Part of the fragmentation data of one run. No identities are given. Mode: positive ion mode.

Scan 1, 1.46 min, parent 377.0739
86.0494 9
110.0286 16
116.9932 26
120.0423 18
123.0047 12
135.0072 26
136.0127 9
138.0240 12
144.9937 17
150.0221 10
163.0068 100
164.0086 14
165.0220 21
166.0251 13
176.0506 9
181.0673 16
195.0602 87
197.1025 24
212.0839 9
215.0269 19
220.0702 12
221.0787 23
244.0786 9
257.0098 12
273.0104 9
374.1540 13
375.1500 19
377.0754 85

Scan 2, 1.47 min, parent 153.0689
80.0021 7
93.0026 9
94.0087 8
94.0179 8
95.9999 8
96.0221 7
106.0219 19
107.0177 43
108.0259 41
109.0110 13
109.0347 48
110.0184 26
120.0279 9
121.0381 12
122.0222 11
122.0440 23
123.0299 7
123.0513 12
125.0332 23
133.0390 12
134.0234 30
135.0549 100
136.0380 9
136.0598 10
137.0470 29
139.0274 7
151.0902 14
153.0711 7

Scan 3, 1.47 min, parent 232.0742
95.0045 7
107.0310 3
120.0409 4
122.0208 9
131.0123 3
132.0436 4
134.0222 6
138.0187 9
144.0455 9
151.0291 15
158.0639 4
172.0459 5
173.0498 3
175.0348 4
186.0627 6
188.0424 26
188.0789 6
189.0484 7
200.0432 16
201.0483 4
204.0760 9
214.0614 3
215.0693 41
216.0421 3
216.0734 9
230.0597 4
230.0945 29
232.0740 100

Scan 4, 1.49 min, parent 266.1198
95.9996 7
116.9931 4
135.0071 15
144.9935 12
163.0072 94
164.0102 9
207.0397 100
208.0435 10
221.1053 3

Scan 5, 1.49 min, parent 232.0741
95.0038 7
107.0310 3
122.0206 12
132.0432 3
134.0227 4
138.0184 8
144.0463 9
146.0609 2
151.0291 14
158.0612 2
160.0455 2
172.0448 6
173.0517 2
175.0317 3
186.0625 6
188.0426 22
188.0781 4
189.0494 6
190.0574 3
200.0436 12
204.0754 6
214.0620 3
215.0696 37
216.0399 4
216.0742 6
230.0572 3
230.0949 23
232.0742 100

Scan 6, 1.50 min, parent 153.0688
80.0006 11
80.9849 9
92.0031 9
94.0102 4
95.0117 4
106.0229 16
107.0185 33
108.0268 39
109.0103 8
109.0342 45
110.0188 17
111.0136 7
120.0302 13
121.0359 13
122.0216 5
122.0444 22
123.0285 7
123.0520 10
125.0320 22
133.0389 11
134.0226 16
135.0552 100
136.0401 9
136.0581 14
137.0475 26
139.0274 7
151.0897 7
153.0686 6

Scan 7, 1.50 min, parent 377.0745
86.0472 9
110.0290 10
116.9925 13
120.0415 22
123.0051 19
135.0062 14
136.0380 15
138.0183 25
144.9936 10
156.0433 9
161.0356 9
163.0071 100
164.0135 19
165.0236 19
195.0600 92
197.0146 13
197.1002 21
215.0267 23
221.0770 17
238.9964 8
249.0770 8
257.0138 9
359.0570 11
360.1298 8
361.1281 10
375.1516 22
375.1870 17
377.0751 61

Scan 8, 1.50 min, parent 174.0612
80.9849 9
92.0038 3
93.0115 4
94.0190 5
95.9998 15
103.0114 4
106.0223 3
107.0307 9
115.0128 3
117.0158 4
120.0423 3
125.0085 6
130.0276 15
131.0358 17
132.0416 6
133.0150 7
133.0395 2
143.0365 2
144.0455 32
145.0484 6
146.0268 4
146.0612 9
148.0428 4
159.0343 8
159.0613 3
160.0319 8
172.0457 6
174.0611 100

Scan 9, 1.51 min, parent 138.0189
64.9860 2
77.9846 2
92.0039 5
93.9836 17
94.0184 3
95.0170 3
95.9997 55
97.0038 4
109.0094 2
109.9824 2
111.9987 40
120.0050 100
121.0075 11
123.0288 7
124.0237 3
136.0385 3
138.0185 18

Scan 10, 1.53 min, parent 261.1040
95.9994 9
98.9312 22
107.0067 100
108.0018 16
113.0297 21
116.9455 19
120.0411 11
122.0573 8
134.0603 11
136.0391 61
137.0413 10
148.0391 9
148.0791 14
154.0406 37
155.0479 36
160.0431 10
163.0086 10
164.0390 13
174.0601 12
188.0767 18
197.1024 28
202.0619 12
214.0604 12
216.0775 16
244.0758 8
259.0941 10
259.1252 31
261.1068 30

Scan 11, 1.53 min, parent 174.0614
80.9847 6
91.0082 2
92.0037 3
94.0199 4
95.9994 15
103.0109 4
106.0228 3
107.0313 12
120.0417 3
125.0077 6
130.0271 11
131.0349 17
132.0428 12
133.0145 6
134.0230 4
144.0461 27
145.0496 6
146.0256 3
146.0621 7
148.0416 4
157.0425 3
158.0272 3
158.0526 2
159.0349 9
159.0582 3
160.0330 8
172.0461 5
174.0614 100

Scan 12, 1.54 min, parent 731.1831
163.0071 30
164.0109 4
359.0638 2
374.0648 3
377.0740 100
378.0775 19
379.0854 8
585.1149 2

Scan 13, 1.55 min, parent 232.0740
95.0040 8
104.0065 3
107.0305 3
120.0420 2
122.0210 18
132.0437 2
134.0235 6
138.0185 8
144.0458 7
151.0290 17
152.0333 2
172.0454 5
173.0513 2
174.0250 2
175.0328 4
186.0626 6
188.0425 26
188.0792 5
189.0483 6
200.0442 8
204.0762 7
214.0620 2
215.0693 25
216.0414 3
216.0734 5
217.0499 2
230.0949 19
232.0743 100

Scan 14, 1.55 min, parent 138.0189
67.9977 3
75.9688 4
77.9846 4
92.0044 8
93.9841 14
94.0199 9
94.9923 2
95.0174 3
95.0262 3
95.9995 74
96.0237 2
109.0083 5
111.9985 40
120.0045 100
121.0072 8
121.0367 4
123.0285 8
136.0401 7
138.0186 20

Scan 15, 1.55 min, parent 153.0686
80.0013 26
82.0170 9
92.0038 10
94.0208 7
94.9666 6
95.0160 6
95.9999 6
106.0230 28
107.0179 37
108.0037 7
108.0272 27
109.0114 6
109.0342 58
110.0178 27
120.0291 14
121.0375 17
122.0215 23
122.0449 18
123.0291 11
123.0529 13
125.0331 38
134.0232 29
135.0551 100
136.0394 14
136.0564 7
137.0474 26
151.0900 7
153.0725 9

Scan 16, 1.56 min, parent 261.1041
70.0134 9
98.9314 29
107.0070 100
108.0037 11
113.0300 19
116.9459 22
119.0096 14
120.0412 11
122.0571 13
134.0229 10
136.0391 74
148.0410 10
154.0405 48
155.0473 36
158.0635 9
163.0085 13
164.0378 10
174.0606 12
175.0646 10
176.0424 9
188.0777 17
197.1009 23
200.0428 9
202.0605 13
216.0775 15
259.0939 11
259.1244 58
261.1063 26

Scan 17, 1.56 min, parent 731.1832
163.0073 31
164.0119 4
215.0279 3
359.0634 2
377.0740 100
378.0780 17
379.0868 8
585.1139 2

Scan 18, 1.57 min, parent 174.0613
80.9853 8
92.0042 3
93.0121 3
96.0002 17
103.0100 4
106.0237 3
107.0310 14
108.0026 3
116.9449 3
118.0261 4
120.0398 5
125.0086 5
130.0265 13
131.0351 19
132.0430 8
133.0141 7
133.0437 4
134.0229 9
144.0461 38
145.0446 6
146.0252 4
146.0619 10
148.0414 8
159.0345 7
159.0555 3
160.0314 10
172.0451 6
174.0613 100

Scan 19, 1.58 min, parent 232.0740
95.0040 7
104.0066 3
107.0307 4
122.0209 17
132.0428 2
134.0228 7
138.0188 7
143.0367 2
144.0452 8
151.0288 15
152.0340 3
160.0426 2
172.0457 4
174.0605 2
175.0324 3
186.0636 5
188.0423 24
188.0785 5
189.0484 6
190.0569 2
200.0442 10
204.0759 6
214.0611 2
215.0695 26
216.0737 4
217.0490 2
230.0947 17
232.0742 100

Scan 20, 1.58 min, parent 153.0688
80.0013 22
82.0167 6
92.0047 6
93.0122 6
94.0187 10
95.0138 7
96.0023 6
106.0229 17
107.0184 34
108.0260 36
109.0339 55
110.0178 19
120.0287 6
121.0366 14
122.0204 18
122.0443 17
123.0284 18
123.0516 12
124.0367 8
125.0317 30
126.0158 7
133.0384 7
134.0240 57
135.0290 7
135.0555 100
136.0602 9
137.0475 22
151.0883 8

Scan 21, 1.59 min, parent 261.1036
98.9318 20
107.0074 100
108.0045 15
110.0547 10
113.0309 15
116.9460 10
120.0415 12
122.0580 12
136.0395 70
147.0086 9
148.0422 10
148.0786 9
154.0406 41
155.0481 36
160.0429 10
163.0079 13
164.0380 9
174.0582 9
187.0669 9
188.0764 11
197.1024 18
202.0590 10
203.0613 9
214.0593 9
216.0762 19
244.0742 9
259.1231 59
261.1044 23

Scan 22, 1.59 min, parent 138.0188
75.9673 4
77.9851 4
80.0007 11
89.9950 6
91.0091 7
92.0045 10
92.9992 4
93.9837 35
94.0194 23
94.9915 6
95.0164 7
95.9999 87
98.9323 6
107.0238 6
108.0004 4
109.9836 7
111.0155 7
111.9985 51
113.0018 4
120.0048 100
120.0388 8
121.0042 6
121.0366 9
123.0280 23
124.0287 7
136.0386 25
136.0820 4
138.0191 24

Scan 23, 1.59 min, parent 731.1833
163.0069 30
164.0110 5
215.0295 3
374.0656 3
377.0739 100
378.0767 18
379.0859 8
411.0516 2
585.1146 2

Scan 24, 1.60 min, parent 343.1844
70.0139 19
86.0503 69
96.0000 14
110.0285 20
120.0417 23
123.0038 15
127.0478 58
135.0075 16
136.0400 14
140.0335 47
144.9934 16
152.0369 18
155.0489 53
163.0074 100
163.0477 13
164.0389 17
166.0537 17
167.0489 41
182.0870 14
185.0637 22
186.0675 12
195.0510 20
209.0667 13
284.1089 14
286.1628 14
299.1237 14
300.1093 16
341.1466 23

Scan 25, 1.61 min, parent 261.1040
70.0145 11
91.0100 10
98.9313 28
107.0071 100
108.0060 12
113.0284 13
116.9455 23
119.0097 11
120.0402 13
122.0560 19
134.9596 9
136.0394 73
147.0087 11
148.0412 10
153.0310 9
154.0405 45
155.0485 32
164.0380 10
174.0610 10
188.0427 11
188.0750 15
197.1010 16
202.0592 14
216.0776 20
233.1056 11
259.0956 12
259.1240 67
261.1054 20

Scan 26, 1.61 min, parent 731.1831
163.0070 32
164.0107 4
215.0270 3
359.0609 2
374.0650 3
377.0738 100
378.0775 19
379.0860 8
585.1108 3

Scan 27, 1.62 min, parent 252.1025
72.0311 8
96.0003 10
116.9929 8
122.0198 12
134.0233 14
135.0068 39
136.0402 8
144.9934 19
146.0240 8
148.0409 11
150.0212 9
158.0833 17
160.0426 11
162.0224 9
162.0584 12
163.0067 100
164.0102 12
164.0391 14
178.0558 9
190.0213 8
204.0742 7
206.0541 8
206.0902 7
207.0392 17
234.0892 7
250.0878 14
250.1230 21
252.1042 12

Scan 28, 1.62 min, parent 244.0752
83.9970 19
86.0489 13
108.0017 73
109.0091 10
122.0206 22
123.0051 51
126.0152 10
134.0234 9
135.0075 7
137.0235 8
158.0635 7
163.0077 15
164.0375 10
168.0548 10
187.0675 13
188.0416 8
200.0440 9
200.0802 7
215.0341 8
216.0774 9
226.0629 9
228.0410 8
228.0773 11
229.0497 8
229.0858 12
231.0654 20
242.0973 22
244.0753 100

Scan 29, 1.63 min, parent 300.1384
83.9970 56
86.0489 85
107.0301 28
122.0201 20
123.0056 15
126.0171 14
129.0280 51
134.0233 24
136.0400 48
150.0562 14
152.0386 29
163.0071 20
164.0391 28
174.0631 21
176.0410 15
197.1017 100
198.1042 16
206.0565 14
221.0754 16
228.0799 16
229.0709 14
241.0776 14
244.0720 14
256.0734 19
280.1136 17
282.0962 18
298.0971 17
298.1280 37

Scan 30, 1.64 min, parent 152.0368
80.0016 7
80.9862 4
92.0048 3
93.0104 3
106.0230 8
107.0300 17
108.0026 5
108.0304 5
109.0352 9
110.0179 31
111.0179 3
119.0205 3
120.0394 3
121.0395 4
122.0213 7
122.0439 4
123.0287 8
124.0376 3
125.0318 7
126.0162 18
133.0145 3
134.0232 100
135.0259 10
135.0549 17
136.0379 5
137.0481 9
150.0938 6
152.0363 19

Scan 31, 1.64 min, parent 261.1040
80.9858 14
91.0078 16
95.9991 14
98.0157 15
98.9318 31
107.0071 100
108.0048 25
113.0294 17
116.9461 26
120.0405 16
122.0581 18
130.0277 15
134.0251 15
136.0392 92
137.0442 14
148.0413 18
154.0403 44
155.0472 32
163.0072 21
174.0607 15
188.0733 24
197.1024 21
202.0607 17
216.0767 24
244.0762 16
259.0906 13
259.1242 95
261.1073 28

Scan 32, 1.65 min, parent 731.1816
163.0072 31
164.0103 4
215.0273 3
374.0668 3
377.0737 100
378.0774 17
379.0866 7
585.1111 3

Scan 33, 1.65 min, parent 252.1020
116.9933 13
120.0415 7
122.0205 9
134.0242 13
135.0068 28
136.0398 7
138.0181 9
144.9930 24
146.0250 10
148.0394 8
150.0551 7
158.0860 14
160.0439 7
162.0600 8
163.0074 100
164.0381 9
176.0422 8
190.0229 7
190.0576 11
192.0751 7
205.1065 6
206.0929 10
207.0390 17
227.1542 9
234.0915 8
250.0863 12
250.1234 19
252.1035 13

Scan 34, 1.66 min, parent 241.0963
83.9966 13
86.0496 13
98.9310 10
105.0275 10
108.0027 31
108.0259 15
109.0321 20
121.0366 50
122.0210 15
122.0575 11
123.0052 42
125.0314 15
133.0391 48
134.0229 14
135.0089 25
135.0553 65
137.0312 18
145.0410 50
148.0411 10
150.0226 19
150.0564 16
151.0524 10
163.0075 43
163.0551 100
164.0372 14
164.0591 10
176.0397 12
181.0671 36

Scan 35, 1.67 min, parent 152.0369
80.0016 7
82.0167 3
92.0043 4
106.0230 4
107.0302 9
108.0020 4
108.0365 4
109.0352 3
110.0182 32
111.0206 2
111.9977 3
120.0408 2
122.0204 4
123.0290 3
126.0171 17
133.0146 2
134.0231 100
135.0268 9
135.0554 5
137.0477 5
150.0571 3
152.0368 21

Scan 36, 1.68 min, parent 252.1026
72.0299 10
107.0062 8
108.0025 9
116.9926 12
120.0417 8
122.0212 13
134.0227 21
135.0081 37
144.9940 16
148.0419 13
150.0573 10
158.0848 25
160.0437 14
162.0220 11
163.0072 100
164.0117 10
164.0385 15
176.0398 10
190.0229 11
190.0565 9
192.0741 9
204.0745 10
206.0568 11
206.0910 11
207.0401 22
250.0880 12
250.1221 27
252.1013 17

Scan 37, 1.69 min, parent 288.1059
110.0192 3
135.0083 3
136.0377 4
150.0562 9
163.0066 5
169.0066 4
184.0455 4
198.0265 7
199.0381 3
212.0447 14
213.0497 4
216.0733 4
228.0412 4
230.0577 14
240.0440 11
242.0590 3
242.1025 3
244.0756 6
244.1137 3
258.0564 100
259.0590 18
270.0575 4
272.0730 8
273.0805 89
274.0836 13
286.0904 11
286.1267 8
288.1057 90

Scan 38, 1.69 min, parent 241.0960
83.9966 9
91.0097 7
108.0028 30
108.0259 8
109.0330 16
121.0363 36
122.0210 13
123.0056 22
125.0304 17
126.0166 8
133.0395 30
134.0419 9
135.0552 61
136.0406 7
137.0300 13
138.0538 7
145.0411 29
150.0193 10
150.0556 14
151.0542 9
163.0078 24
163.0543 100
164.0081 7
164.0548 8
181.0681 42
198.0627 7
222.0852 7
226.0616 10

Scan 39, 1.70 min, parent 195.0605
70.0139 4
83.0124 6
108.9982 3
110.0297 23
123.0039 14
124.0732 3
136.0392 3
138.0301 100
139.0329 6
154.0404 12
169.1035 3
195.0603 30

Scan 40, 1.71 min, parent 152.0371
80.0014 6
82.0169 2
106.0228 4
107.0300 5
108.0021 4
108.0370 2
110.0182 34
111.0214 2
111.9993 4
119.0207 2
122.0208 3
126.0165 17
134.0231 100
135.0271 8
135.0546 3
137.0471 3
152.0366 17

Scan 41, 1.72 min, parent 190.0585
80.9852 64
94.0198 15
106.0227 19
107.0313 41
110.0182 14
118.0249 13
122.0213 27
129.0533 48
132.0442 17
133.0184 26
134.0233 14
144.0464 71
145.0461 21
146.0265 45
146.0552 14
147.0332 68
148.0401 16
158.0629 19
160.0414 27
161.0458 15
162.0596 47
164.0368 13
172.0474 14
173.0504 38
174.0574 24
188.0423 22
188.0791 73
190.0580 100

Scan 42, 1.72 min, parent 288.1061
107.0318 6
122.0218 8
123.0058 6
148.0400 6
150.0591 7
163.0081 9
174.0602 7
186.0647 6
198.0288 17
199.0361 6
202.0601 6
212.0445 15
226.0631 8
230.0575 22
240.0437 13
242.0603 7
244.0768 9
244.1138 6
245.0744 6
258.0564 100
259.0593 15
270.0562 6
272.0739 9
273.0815 92
274.0841 14
286.0918 15
286.1273 15
288.1049 85

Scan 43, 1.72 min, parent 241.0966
84.0333 17
98.9316 11
107.0186 11
108.0024 23
108.0265 11
109.0333 27
120.0415 10
121.0356 28
122.0216 13
123.0054 21
125.0319 12
133.0393 32
135.0091 10
135.0555 65
136.0429 12
137.0330 25
145.0411 46
147.0333 8
150.0215 10
150.0558 12
162.0253 8
163.0090 21
163.0546 100
164.0384 10
165.0221 9
181.0673 26
223.0834 11
229.0857 10

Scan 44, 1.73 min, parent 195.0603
70.0139 6
72.0296 2
83.0125 5
108.9979 4
110.0297 21
123.0041 12
124.0736 6
136.0393 2
138.0301 100
139.0330 6
148.0419 2
153.0325 3
154.0405 15
169.1031 3
195.0605 31

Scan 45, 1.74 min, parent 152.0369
80.0009 6
80.9852 2
82.0170 2
93.9847 3
106.0223 3
107.0303 6
108.0031 6
108.0376 3
109.0087 2
110.0181 34
111.9981 8
119.0205 4
122.0213 2
126.0163 20
134.0231 100
135.0267 8
135.0560 3
137.0476 2
150.0212 2
150.0956 3
152.0370 19

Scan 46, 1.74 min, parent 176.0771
80.9850 11
96.0001 14
106.0232 8
107.0305 26
108.0034 8
120.0412 70
122.0193 8
130.0255 10
131.0345 12
132.0083 7
132.0424 19
133.0149 14
133.0474 7
134.0233 62
135.0272 10
144.0457 29
146.0255 9
146.0612 9
147.0340 9
148.0409 15
149.0455 6
159.0367 10
160.0420 10
161.0502 7
162.0559 7
163.0125 6
174.0614 79
176.0770 100

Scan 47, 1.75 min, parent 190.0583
80.9854 64
107.0293 23
110.0171 15
117.0207 13
118.0240 14
120.0406 18
122.0209 29
129.0533 31
130.0297 16
133.0151 19
134.0221 16
136.0381 12
143.0379 13
144.0448 55
145.0442 14
146.0267 53
147.0320 77
148.0394 26
158.0624 16
160.0441 30
160.0698 11
161.0486 17
162.0594 53
173.0537 35
174.0577 16
188.0428 15
188.0786 94
190.0579 100

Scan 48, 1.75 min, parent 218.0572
98.9313 30
107.0315 11
108.0026 68
109.0108 16
116.9458 16
120.0417 10
122.0219 15
132.9211 10
134.0239 12
144.0458 24
146.0256 14
150.0225 17
150.9338 11
154.0318 14
158.0636 19
160.0442 15
160.0778 12
162.0587 12
172.0454 23
172.0806 10
173.0542 13
174.0616 30
200.0456 26
201.0516 100
202.0578 32
216.0782 79
216.1139 16
218.0586 62

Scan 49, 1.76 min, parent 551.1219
163.0071 100
164.0110 11
195.0607 87
196.0646 11
197.1014 11
355.0912 4
429.0643 3

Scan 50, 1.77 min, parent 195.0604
70.0139 6
83.0122 6
98.0162 3
100.0317 2
108.9977 4
110.0297 21
123.0040 11
124.0736 5
136.0394 3
138.0302 100
139.0328 6
153.0317 3
154.0405 16
169.1026 4
195.0603 27

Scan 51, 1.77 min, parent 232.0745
109.0105 52
111.9988 10
122.0210 86
134.0234 27
139.9976 7
144.0454 10
146.0261 10
148.0425 9
151.0291 8
152.0376 9
158.0645 7
160.0433 15
170.0313 7
172.0462 8
174.0604 7
186.0612 11
188.0426 22
188.0800 7
189.0489 8
190.0579 8
200.0445 25
214.0625 9
215.0695 68
216.0410 19
216.0733 14
230.0583 10
230.0955 50
232.0741 100

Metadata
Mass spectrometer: impact HD
Preparation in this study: Extraction with 50% methanol-water; UPLC with Kinetex 1.7 um C18 column (50x2.1 mm); Bruker Maxis Impact Q-TOF, ESI positive mode, MS/MS.
Extract: 50% methanol in water
Run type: medium control
Time: day 4
Material: ground coffee culture extract
Project: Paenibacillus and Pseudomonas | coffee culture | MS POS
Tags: Coffee, Microbial culture
